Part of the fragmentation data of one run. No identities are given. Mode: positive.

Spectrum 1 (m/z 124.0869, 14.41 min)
123.092	87
123.963	146
124.043	27
124.087	999

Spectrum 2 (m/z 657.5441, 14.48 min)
226.946	23
236.146	24
247.827	21
250.196	23
281.136	26
295.162	25
302.211	26
365.705	49
409.264	25
438.283	28
480.583	40
501.031	24
533.288	26
574.388	28
577.591	37
592.476	28
637.446	31
653.528	24
654.513	62
655.458	62
655.527	606
657.539	999

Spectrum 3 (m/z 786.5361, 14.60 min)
123.090	66
124.087	999
125.082	80
184.073	193
764.187	278
764.440	32
764.523	467
764.858	470
765.199	164
782.566	36
783.506	38
783.563	71
783.881	161
784.204	123
784.539	31

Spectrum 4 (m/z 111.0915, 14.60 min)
110.069	390
111.072	143
111.091	999
111.318	46

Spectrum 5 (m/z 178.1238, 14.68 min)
119.051	135
120.047	78
138.107	73
161.071	37
162.101	55
164.956	85
178.123	999

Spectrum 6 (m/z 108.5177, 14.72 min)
87.002	999
90.937	352
96.010	943
96.082	211
96.120	183
97.012	464
98.012	380
100.009	422
106.014	408

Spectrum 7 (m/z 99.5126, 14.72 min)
87.004	153
88.003	196
90.946	92
92.948	92
96.010	192
97.009	999

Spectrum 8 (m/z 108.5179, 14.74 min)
86.007	125
87.004	999
96.009	369
98.015	185
98.116	136
100.009	125

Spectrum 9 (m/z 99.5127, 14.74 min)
77.997	72
78.998	51
83.088	53
87.004	326
88.004	355
89.004	57
94.002	71
96.010	160
97.011	999
97.877	50
98.008	217

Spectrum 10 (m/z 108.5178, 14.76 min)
87.004	999
96.010	781
96.079	116
97.010	150
98.015	442

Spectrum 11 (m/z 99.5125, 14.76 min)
78.998	72
87.005	283
88.008	164
96.010	161
97.010	999
97.082	39

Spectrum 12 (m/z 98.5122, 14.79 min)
86.004	62
87.004	733
88.946	41
90.943	39
95.012	72
96.010	999
97.009	259

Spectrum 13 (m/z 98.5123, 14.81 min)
77.999	53
86.004	54
87.005	918
88.003	50
90.948	80
95.012	32
96.010	999
97.009	34

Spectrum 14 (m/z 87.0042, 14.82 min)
86.006	999
86.504	128
87.003	374

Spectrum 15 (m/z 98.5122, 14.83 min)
77.999	89
86.006	65
87.004	999
90.947	91
95.012	86
96.009	814
97.009	165

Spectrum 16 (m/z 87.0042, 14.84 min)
85.007	383
87.008	999

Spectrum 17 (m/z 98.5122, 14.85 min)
77.999	38
86.007	65
87.004	999
90.948	41
95.012	54
96.009	792
97.010	114

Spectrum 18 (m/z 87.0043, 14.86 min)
77.000	554
81.999	150
87.005	999

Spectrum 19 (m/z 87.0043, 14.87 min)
77.005	518
78.994	277
80.941	205
87.006	999

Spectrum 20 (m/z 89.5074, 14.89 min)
77.999	54
86.007	108
87.004	999

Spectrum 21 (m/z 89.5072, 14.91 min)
77.998	46
86.006	121
87.004	999

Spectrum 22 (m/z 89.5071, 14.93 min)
77.999	67
86.007	95
87.004	999

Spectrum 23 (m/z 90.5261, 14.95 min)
78.000	47
87.004	999

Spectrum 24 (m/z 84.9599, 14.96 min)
83.063	61
84.960	999

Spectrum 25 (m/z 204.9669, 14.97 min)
81.072	141
84.960	999
107.947	94
110.072	210
112.072	97
114.972	150
121.966	182
123.112	100
123.964	116
125.987	460
131.973	188
142.965	113
143.996	282
147.110	97
161.971	103
162.009	332
163.970	128
167.023	132
181.950	135
187.111	144
188.919	113
194.043	122

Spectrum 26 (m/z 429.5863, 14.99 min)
110.069	762
115.086	671
161.092	723
164.128	605
167.118	618
183.147	605
277.135	512
285.139	749
288.131	565
306.164	512
341.684	644
348.664	565
374.192	565
375.171	500
375.236	552
380.018	644
391.413	500
395.217	512
416.429	500
422.759	671
427.199	999
428.074	552

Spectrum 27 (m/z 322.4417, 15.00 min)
84.084	437
85.046	381
86.095	999
110.072	768
130.086	319
147.112	325
154.089	287
157.062	418
181.103	281
185.056	319
185.165	244
190.065	275
207.120	256
212.148	387
218.072	250
235.087	262
273.824	431
278.152	268
301.841	787
308.824	256
310.833	524
318.182	512

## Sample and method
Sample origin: Mus musculus
Mass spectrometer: maXis
Preparation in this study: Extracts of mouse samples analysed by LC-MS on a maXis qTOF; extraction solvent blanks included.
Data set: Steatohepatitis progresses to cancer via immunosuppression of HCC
